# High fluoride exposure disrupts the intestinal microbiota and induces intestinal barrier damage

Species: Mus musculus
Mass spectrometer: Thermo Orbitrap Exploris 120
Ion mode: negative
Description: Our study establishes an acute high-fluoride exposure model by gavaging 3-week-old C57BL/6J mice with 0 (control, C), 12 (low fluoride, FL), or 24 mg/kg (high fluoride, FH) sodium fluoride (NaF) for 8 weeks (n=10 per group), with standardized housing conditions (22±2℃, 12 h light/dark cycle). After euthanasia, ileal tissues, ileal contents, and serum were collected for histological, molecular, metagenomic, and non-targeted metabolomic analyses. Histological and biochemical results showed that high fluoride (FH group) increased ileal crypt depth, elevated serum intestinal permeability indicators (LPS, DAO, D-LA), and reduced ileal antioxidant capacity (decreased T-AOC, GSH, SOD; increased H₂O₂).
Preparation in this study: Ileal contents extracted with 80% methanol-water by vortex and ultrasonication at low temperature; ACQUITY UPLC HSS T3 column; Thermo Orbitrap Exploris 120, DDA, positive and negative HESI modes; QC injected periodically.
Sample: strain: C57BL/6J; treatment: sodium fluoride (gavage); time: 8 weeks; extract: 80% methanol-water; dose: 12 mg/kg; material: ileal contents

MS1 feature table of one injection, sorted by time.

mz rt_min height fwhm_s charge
865.5840 4.58 8.1e5 3 -
457.2251 4.58 7.0e5 3 -
569.3306 4.58 6.6e5 3 -
607.1291 4.58 5.2e5 2 -
568.1208 4.58 4.8e5 4 -
936.5558 4.58 4.2e5 1 -
505.1877 4.58 3.9e5 2 -
285.1701 4.58 1.8e6 3 -
695.5092 4.58 1.4e6 2 -
915.4884 4.58 5.0e5 3 -
523.3261 4.58 4.9e5 4 -
223.1005 4.58 4.6e5 4 -
285.2066 4.58 4.0e5 1 -
940.5880 4.59 1.3e6 7 1
446.2559 4.59 1.0e6 7 -
571.3463 4.59 4.2e5 1 -
837.5488 4.59 2.4e6 4 -
925.6040 4.59 6.4e5 2 -
549.3069 4.59 5.9e5 4 -
281.1750 4.59 5.2e5 1 -
544.2651 4.59 4.5e5 2 -
204.1393 4.59 4.5e5 2 -
401.2109 4.59 4.2e5 3 -
518.2856 4.59 3.9e5 2 -
853.5431 4.59 2.2e6 6 -
816.6696 4.59 2.2e6 3 -
239.1646 4.59 1.4e6 3 -
203.8941 4.59 9.1e5 3 -
520.3624 4.59 6.6e5 2 -
822.5559 4.59 6.5e5 2 -
90.9535 4.59 6.4e5 3 -
373.1681 4.59 6.3e5 11 -
111.0198 4.59 6.2e5 4 -
204.1446 4.59 5.3e5 3 -
839.5573 4.59 5.0e5 4 -
221.5865 4.59 4.4e5 5 -
113.5730 4.59 3.9e5 5 -
453.2506 4.60 2.7e6 6 -
425.2893 4.60 2.2e6 3 1
505.2097 4.60 7.8e5 6 -
203.8877 4.60 5.3e5 1 -
903.6192 4.60 4.0e5 3 -
453.3378 4.60 1.9e6 7 -
704.9028 4.60 9.8e5 6 1
483.2954 4.60 5.6e5 3 -
482.3190 4.60 4.4e5 3 -
119.0347 4.60 4.2e5 12 -
913.5991 4.60 4.2e5 5 -
946.6068 4.61 2.7e6 3 1
886.6029 4.61 2.6e6 2 1
881.5821 4.61 1.7e6 2 2
889.6044 4.61 1.4e6 3 1
638.2445 4.61 1.2e6 2 -
881.0866 4.61 8.3e5 2 -
453.5427 4.61 7.4e5 5 -
117.0190 4.61 7.0e5 5 -
787.5371 4.61 5.7e5 3 -
370.1683 4.61 5.4e5 4 -
838.5498 4.61 1.3e6 4 -
558.3089 4.61 7.3e5 3 -
523.2203 4.61 5.2e5 4 -
541.2829 4.61 5.0e5 3 -
547.2906 4.61 4.4e5 2 -
453.0317 4.62 8.1e5 5 3
875.6168 4.62 6.2e5 1 -
555.2975 4.62 6.0e5 3 -
481.3156 4.62 1.6e6 3 -
578.2421 4.62 8.7e5 3 1
255.1595 4.62 6.3e5 3 -
377.1990 4.62 5.2e5 4 -
568.1211 4.62 4.6e5 2 -
275.1317 4.62 3.9e5 2 -
423.2740 4.63 1.9e6 3 1
899.5488 4.63 1.0e6 1 1
593.3590 4.63 8.0e5 5 -
473.2900 4.63 6.8e5 3 -
135.8945 4.63 5.2e5 5 -
554.3476 4.63 2.9e6 2 1
375.1836 4.63 2.5e6 11 1
475.2666 4.63 1.2e6 3 -
491.2637 4.63 1.1e6 1 -
555.2108 4.63 1.0e6 2 -
501.2508 4.63 8.3e5 2 -
503.3360 4.63 6.2e5 2 -
429.2405 4.63 6.0e5 1 -
607.1291 4.63 5.9e5 2 -
545.3138 4.63 5.8e5 4 -
489.2329 4.63 5.8e5 1 -
518.2859 4.63 5.0e5 2 -
516.3063 4.63 3.9e5 1 -
483.2723 4.63 3.9e5 5 -
911.5827 4.63 3.7e5 1 -
439.2690 4.64 3.2e6 2 1
670.2672 4.64 3.1e6 1 1
216.8532 4.64 3.0e6 3 -
296.6162 4.64 2.5e6 2 2
511.3267 4.64 2.0e6 2 1
506.3473 4.64 1.9e6 2 1
606.3192 4.64 1.9e6 1 -
329.2326 4.64 1.4e6 3 1
879.5268 4.64 1.3e6 6 1
136.8913 4.64 1.1e6 3 -
501.2846 4.64 1.0e6 2 -
513.2886 4.64 8.6e5 6 -
197.8074 4.64 8.6e5 2 -
503.3001 4.64 8.3e5 3 -
466.3249 4.64 7.3e5 3 -
568.3272 4.64 6.8e5 2 -
305.1239 4.64 6.5e5 1 -
608.3173 4.64 6.3e5 1 -
974.5971 4.64 6.2e5 1 -
439.2244 4.64 5.8e5 1 -
195.8104 4.64 5.6e5 1 -
521.3111 4.64 4.8e5 1 -
512.2689 4.64 4.2e5 2 -
199.8046 4.64 4.1e5 1 -
279.7664 4.64 3.9e5 1 -
463.3055 4.64 2.0e6 2 -
473.3261 4.64 1.4e6 1 -
526.3209 4.64 1.3e6 1 -
357.1730 4.64 1.2e6 10 -
509.3106 4.64 1.2e6 1 -
489.3214 4.64 1.1e6 2 -
217.8533 4.64 6.7e5 3 -
519.3311 4.64 6.7e5 1 -
288.6189 4.64 5.1e5 1 -
128.0098 4.64 4.8e5 2 -
495.3314 4.64 4.8e5 5 -
661.2744 4.64 4.4e5 2 -
433.2228 4.64 3.9e5 1 -
944.5878 4.65 8.7e5 2 -
877.5118 4.65 2.8e6 2 1
937.5685 4.65 2.2e6 2 1
524.2015 4.65 2.0e6 1 -
884.5865 4.65 1.7e6 1 1
942.5741 4.65 1.6e6 1 1
893.5739 4.65 1.3e6 2 1
830.5480 4.65 1.2e6 2 -
833.5160 4.65 1.0e6 2 -
827.5292 4.65 7.5e5 3 -
825.5128 4.65 6.8e5 1 -
112.8183 4.65 5.6e5 3 -
481.2787 4.65 4.6e5 2 -
397.1673 4.65 3.7e5 1 -
812.6376 4.66 2.5e6 1 -
891.5606 4.66 1.6e6 2 1
202.8861 4.66 1.0e6 2 -
951.5480 4.66 7.6e5 1 -
904.5586 4.66 7.3e5 2 -
887.5899 4.66 5.8e5 1 -
101.3168 4.66 5.6e5 3 -
102.9317 4.66 4.5e5 2 -
468.2590 4.66 2.4e6 3 -
812.4582 4.66 2.2e6 1 -
860.5571 4.66 8.2e5 2 -
203.1370 4.66 6.7e5 2 -
202.8802 4.66 5.3e5 1 -
368.1889 4.66 6.3e5 3 -
485.2899 4.67 8.2e5 5 -
859.5549 4.67 7.9e5 4 -
112.9369 4.67 6.8e5 2 -
503.1940 4.67 6.7e5 4 -
470.2748 4.67 2.8e6 3 -
814.0506 4.67 2.3e6 3 -
869.5753 4.67 1.7e6 5 1
203.6407 4.67 7.3e5 2 -
877.5824 4.68 3.1e6 3 1
203.3898 4.68 9.7e5 3 -
133.9233 4.68 6.3e5 3 -
850.5292 4.69 2.6e6 4 -
527.2185 4.69 1.1e6 4 -
471.2778 4.69 9.9e5 2 -
90.8421 4.69 8.6e5 2 -
90.3929 4.70 2.3e6 3 -
931.4848 4.70 7.6e5 4 -
466.2251 4.70 7.5e5 4 -
904.5606 4.70 7.0e5 2 -
499.2711 4.70 5.8e5 5 -
397.1683 4.70 4.5e5 2 -
851.5382 4.70 2.9e6 4 1
835.5327 4.70 1.4e6 3 1
831.5585 4.70 1.2e6 4 1
933.4979 4.70 8.8e5 2 -
113.3223 4.70 8.5e5 3 -
896.5937 4.70 8.0e5 1 -
837.5463 4.70 6.6e5 3 -
500.7589 4.70 6.2e5 2 -
643.4020 4.70 5.2e5 2 -
590.2466 4.70 4.8e5 3 -
885.6088 4.70 4.7e5 2 -
871.5914 4.71 2.5e6 5 1
906.5713 4.71 1.1e6 3 1
546.2807 4.71 6.6e5 5 -
467.2099 4.71 5.7e5 5 -
827.5298 4.71 4.4e5 2 -
873.6061 4.71 2.2e6 2 -
939.5837 4.71 1.8e6 3 1
89.9473 4.71 3.9e5 2 -
915.4815 4.71 3.7e5 2 -
833.5171 4.72 8.9e5 2 -
